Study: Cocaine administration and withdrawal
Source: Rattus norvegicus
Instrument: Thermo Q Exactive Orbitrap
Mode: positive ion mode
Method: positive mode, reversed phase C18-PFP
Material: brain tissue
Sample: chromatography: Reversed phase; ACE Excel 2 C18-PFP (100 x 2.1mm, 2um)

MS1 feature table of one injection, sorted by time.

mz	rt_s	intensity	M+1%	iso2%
360.7	210	1.2e6	-	-
203.1	210	7.2e5	-	-
361.8	210	5.0e5	24	3
596.9	210	2.1e5	-	-
594.9	210	2.1e5	-	-
383.9	210	2.0e5	32	6
597.8	210	1.8e5	41	27
180.2	210	1.4e6	-	-
377.6	210	7.7e5	37	14
382.8	210	4.1e5	-	-
135.2	210	3.7e5	-	-
359.7	210	3.3e5	-	-
595.9	210	1.9e5	-	-
593.9	210	1.7e5	-	-
376.5	210	1.6e5	-	-
96.0	212	2.7e5	-	-
357.2	213	3.3e5	-	-
389.3	214	1.6e5	-	-
884.8	217	1.3e5	21	-
828.9	217	4.5e5	-	-
379.2	217	2.5e5	31	-
813.1	218	1.5e5	30	-
401.4	221	4.2e5	-	-
280.3	222	2.1e5	26	9
151.2	224	1.5e6	12	-
299.0	224	9.4e5	-	-
167.0	224	5.8e5	-	-
300.0	224	4.1e5	25	5
172.1	224	2.2e5	-	-
168.1	224	1.9e5	-	-
182.9	224	1.6e5	-	-
297.9	224	1.5e5	-	-
150.1	224	6.3e6	-	-
181.9	224	6.0e5	-	-
423.3	224	2.3e5	-	-
298.2	224	2.1e5	-	-
166.4	225	1.4e5	-	-
180.1	226	7.7e5	-	-
901.1	226	6.1e5	-	-
772.5	226	2.5e5	36	9
163.2	226	2.3e5	-	-
676.0	226	1.6e5	26	-
445.4	227	4.0e5	9	-
243.1	229	4.1e5	15	-
341.0	229	1.8e5	25	-
171.2	230	2.0e6	11	-
467.3	230	3.3e5	-	-
930.2	230	1.7e5	25	-
489.4	233	3.8e5	10	-
321.0	233	1.6e5	25	21
303.2	233	1.4e5	27	-
318.9	233	8.7e5	-	-
603.0	233	6.7e5	-	-
604.0	233	6.0e5	54	15
301.2	233	5.8e5	-	-
320.0	233	4.2e5	-	-
302.2	233	4.0e5	-	-
602.1	233	3.1e5	-	-
318.2	233	3.0e5	-	-
300.3	233	1.8e5	-	-
626.0	233	1.4e5	-	-
625.0	233	1.4e5	-	-
480.8	233	1.2e5	-	-
324.3	233	1.2e5	-	-
511.4	236	4.1e5	-	-
95.6	236	1.5e5	-	-
212.0	237	2.7e5	-	-
147.0	237	1.5e5	17	-
306.2	238	1.3e5	21	11
533.3	238	2.4e5	-	-
534.0	238	1.6e5	-	-
220.0	239	2.1e5	17	-
555.4	241	2.6e5	9	-
366.3	241	8.6e5	23	5
577.4	243	3.4e5	14	-
96.1	243	3.2e5	-	-
599.5	244	1.9e5	15	10
991.7	246	1.4e5	33	-
195.9	247	3.1e5	-	-
621.5	247	2.3e5	22	17
96.8	247	2.0e6	-	-
212.1	247	8.8e5	24	4
139.2	247	3.6e5	12	-
195.2	247	2.9e5	-	-
211.5	248	2.3e5	-	-
435.1	249	1.7e5	6	-
643.5	249	1.7e5	-	-
198.9	249	1.3e5	-	-
426.3	250	1.7e5	27	12
665.5	250	1.6e5	-	-
464.5	252	2.3e5	-	-
687.5	252	1.4e5	19	-
479.2	253	2.7e5	-	-
95.7	253	2.4e5	-	-
523.3	258	2.3e5	10	-
198.1	259	2.3e5	-	-
537.8	259	2.3e5	-	-
552.6	260	2.5e5	-	-
567.1	261	1.7e5	-	-
596.6	264	2.3e5	-	-
611.3	265	2.0e5	-	-
626.0	266	1.6e5	-	-
242.0	270	2.3e6	14	6
225.2	270	9.3e5	-	-
247.1	270	1.6e5	20	-
256.2	271	1.7e5	-	-
227.1	271	3.4e5	15	-
226.1	272	1.0e6	-	-
209.2	272	3.7e5	-	-
199.2	272	2.9e5	21	-
208.2	272	1.3e5	-	-
992.5	272	1.3e5	-	-
322.2	272	1.3e5	33	-
95.8	276	2.5e5	-	-
408.3	276	3.8e5	24	-
256.0	284	2.9e5	12	-
239.2	284	1.7e5	25	7
158.3	285	4.9e5	9	4
279.2	288	2.0e5	16	-
999.2	289	1.5e5	-	-
932.1	290	1.9e5	-	-
944.5	290	1.4e5	-	-
856.8	290	1.3e5	-	-
929.0	291	5.8e5	-	-
982.3	291	5.6e5	-	-
913.7	291	4.8e5	-	-
897.0	291	3.9e5	-	-
995.3	291	3.8e5	-	-
912.4	291	3.5e5	-	-
907.9	291	3.2e5	59	-
941.6	291	3.0e5	-	-
949.5	291	2.9e5	31	-
868.3	291	2.8e5	-	-
915.7	291	2.6e5	-	-
998.8	291	2.6e5	-	-
905.3	291	2.6e5	-	-
997.8	291	2.4e5	-	-
939.4	291	2.1e5	48	-
924.9	291	2.1e5	-	-
947.7	291	2.0e5	-	-
904.4	291	1.7e5	-	-
861.8	291	1.5e5	-	-
934.8	291	1.5e5	-	-
985.2	291	1.4e5	-	-
979.0	291	1.3e5	-	-
994.4	291	3.6e5	-	-
980.4	291	3.1e5	97	-
961.4	291	2.8e5	63	-
963.9	291	2.6e5	77	-
956.0	291	2.4e5	-	-
887.4	291	2.4e5	-	-
891.8	291	2.1e5	-	-
952.6	291	1.8e5	76	-
922.5	291	1.3e5	-	-
963.4	292	3.0e5	-	-
991.8	292	2.5e5	-	-
906.0	292	1.9e5	-	-
95.9	292	1.6e5	-	-
884.0	292	1.6e5	-	-
987.5	292	1.5e5	-	-
931.3	292	1.9e5	-	-
966.7	292	1.7e5	-	-
999.8	292	1.6e5	-	-
959.1	292	1.6e5	-	-
978.0	292	1.5e5	-	-
878.7	292	4.0e5	32	-
803.5	292	3.7e5	27	-
760.1	292	2.3e5	-	-
969.3	292	1.9e5	68	-
852.1	293	5.3e5	36	-
225.3	293	4.3e5	17	-
937.1	293	3.1e5	46	-
907.0	293	3.0e5	-	-
826.9	293	2.6e5	-	-
781.1	293	2.1e5	65	-
945.8	294	1.4e5	-	-
881.9	294	1.4e5	-	-
209.2	298	6.3e5	18	-
468.1	299	2.8e5	24	12
179.2	299	1.3e5	-	-
473.5	299	1.3e5	30	-
300.1	303	1.3e5	-	-
95.7	303	2.2e5	-	-
330.1	304	2.2e5	28	-
335.2	304	1.5e5	21	-
217.0	305	1.3e5	-	-
306.2	305	7.0e6	16	2
289.1	305	1.2e6	16	3
311.3	305	7.4e5	20	-
288.4	305	3.6e5	-	-
145.1	305	1.5e5	13	-
540.2	307	3.0e5	33	5
341.9	307	3.9e5	21	-
324.9	307	2.0e5	-	-
246.1	308	1.6e5	28	-
278.0	308	1.3e5	-	-
260.0	309	1.9e5	23	-
323.3	310	2.8e5	-	-
354.3	310	1.3e5	-	-
324.4	310	2.1e6	23	5
346.3	310	2.3e5	27	-
647.1	310	1.3e5	53	19
320.1	311	1.3e5	36	15
200.8	311	1.3e5	-	-
332.1	311	8.4e5	19	-
337.3	311	4.4e5	19	-
612.3	312	1.8e5	37	18
426.2	312	1.6e5	32	-
198.8	314	2.3e5	-	-
284.0	314	2.1e5	18	-
164.9	314	1.3e5	-	-
378.2	316	1.5e7	20	3
361.1	316	4.9e6	22	3
383.3	316	2.0e6	21	4
329.9	316	3.3e5	19	-
313.0	316	1.6e5	-	-
289.0	316	1.4e5	-	-
334.0	316	5.6e5	25	7
279.1	316	3.5e5	18	-
339.3	316	2.4e5	-	-
271.9	317	2.0e5	-	-
87.1	318	4.2e5	7	3
290.1	320	2.1e5	23	11
206.2	320	1.6e5	23	13
304.0	322	1.8e5	27	-
450.2	323	1.7e7	25	4
433.1	323	6.9e6	23	4
455.4	323	3.6e6	25	5
492.1	323	2.5e5	43	-
236.4	323	1.4e5	-	-
254.0	323	1.3e5	-	-
502.3	328	1.4e5	34	-
394.2	328	2.2e5	34	-
522.3	329	1.5e7	27	6
505.2	329	3.8e6	29	6
527.5	329	3.1e6	34	6
281.3	329	2.0e5	-	-
272.4	329	1.5e5	-	-
564.1	330	1.9e5	46	-
370.3	330	2.4e5	29	-
346.2	332	1.3e5	35	13
396.1	333	5.6e5	26	-
401.4	333	1.8e5	40	-
594.3	335	1.2e7	30	7
599.5	335	2.4e6	38	8
577.2	335	2.2e6	30	7
480.3	335	2.1e5	22	-
320.2	335	1.6e5	25	-
317.4	335	1.5e5	33	-
636.2	335	1.4e5	36	-
372.2	335	2.9e5	27	-
343.0	339	1.3e5	-	-
671.6	340	1.4e6	38	10
649.2	340	5.1e5	40	10
666.4	340	4.5e6	39	9
348.1	341	3.8e5	20	-
353.4	341	1.5e5	34	-
322.2	341	1.4e5	28	-
374.1	343	8.0e5	22	9
379.4	343	3.2e5	26	-
160.9	343	1.9e5	-	-
734.2	343	1.3e5	-	-
735.0	343	1.3e5	57	-
337.2	343	1.5e5	30	-
102.2	344	3.9e5	-	-
738.4	346	8.1e5	39	12
378.3	346	2.9e5	-	-
743.7	346	1.9e5	46	15
810.4	351	2.7e5	48	12
414.5	351	2.6e5	-	-
391.1	353	1.6e5	23	-
413.3	353	1.2e5	-	-
381.3	354	1.6e5	31	-
376.2	354	4.5e5	23	-
198.9	357	2.8e5	-	-
180.9	357	1.4e5	-	-
417.4	358	5.9e5	24	4
811.0	359	9.0e6	46	12
810.2	359	1.8e6	-	-
454.1	359	4.1e5	32	-
185.1	359	1.8e5	-	-
265.0	359	1.6e5	19	-
395.2	359	1.5e7	22	4
411.9	359	7.6e5	25	7
411.1	359	5.8e5	-	-
619.3	359	2.7e5	-	-
495.7	359	1.6e5	-	-
826.1	359	1.4e5	-	-
153.2	359	1.3e5	-	-
826.7	359	1.2e5	83	-
805.2	360	2.6e7	-	-
621.3	360	7.9e5	37	-
620.4	360	7.1e5	-	-
808.7	360	6.6e5	68	-
819.1	360	5.3e5	-	-
802.6	360	4.6e5	-	-
817.6	360	2.3e5	-	-
818.5	360	2.2e5	-	-
898.6	360	1.9e5	-	-
603.5	360	1.8e5	-	-
816.9	360	1.4e5	-	-
624.5	360	2.5e6	-	-
410.3	360	2.5e5	-	-
896.8	360	2.4e5	-	-
898.9	360	2.2e5	67	-
427.3	360	1.9e5	-	-
495.3	360	1.6e5	-	-
438.9	360	1.5e5	45	-
503.2	360	3.8e5	28	-
426.3	360	2.2e5	-	-
505.2	360	2.1e5	41	-
507.3	360	1.8e5	31	15
690.5	360	1.3e5	-	-
204.7	362	1.2e6	19	-
172.9	362	1.1e6	-	-
330.8	362	5.2e5	23	-
326.7	362	5.0e5	-	-
177.0	362	4.1e5	-	-
160.9	362	3.9e5	-	-
207.8	362	2.3e5	-	-
329.9	362	2.0e5	-	-
288.7	362	2.0e5	-	-
176.1	362	1.7e5	-	-
200.8	362	1.5e5	-	-
328.0	362	1.4e5	-	-
206.7	363	7.6e5	-	-
174.9	363	6.3e5	-	-
328.7	363	4.9e5	-	-
208.7	363	4.0e5	12	-
198.8	363	3.8e5	-	-
204.1	363	3.1e5	-	-
332.7	363	2.4e5	-	-
256.8	363	1.8e5	17	20
262.8	363	1.6e5	-	-
288.1	363	1.5e5	-	-
274.3	363	1.3e5	-	-
690.1	367	1.6e5	42	-
145.2	372	1.3e5	-	-
282.6	373	2.6e5	-	-
268.7	373	1.9e5	-	-
186.9	374	4.1e5	-	-
87.2	375	3.0e5	9	-
180.3	375	2.0e5	-	-
153.1	375	2.0e5	-	-
206.7	376	1.9e5	-	-
181.0	377	6.2e5	-	-
139.1	377	3.2e5	5	-
212.7	377	2.0e5	-	-
196.7	377	6.3e5	21	-
165.0	377	5.5e5	11	20
125.1	377	2.6e5	7	-
96.9	377	1.2e6	4	-
182.0	378	3.8e5	15	-
164.2	378	1.4e5	-	-
195.8	379	1.9e6	-	-
194.0	379	1.3e5	-	-
96.0	380	1.8e5	-	-
195.2	383	1.8e5	-	-
209.8	384	1.7e5	-	-
91.0	398	7.5e5	-	-
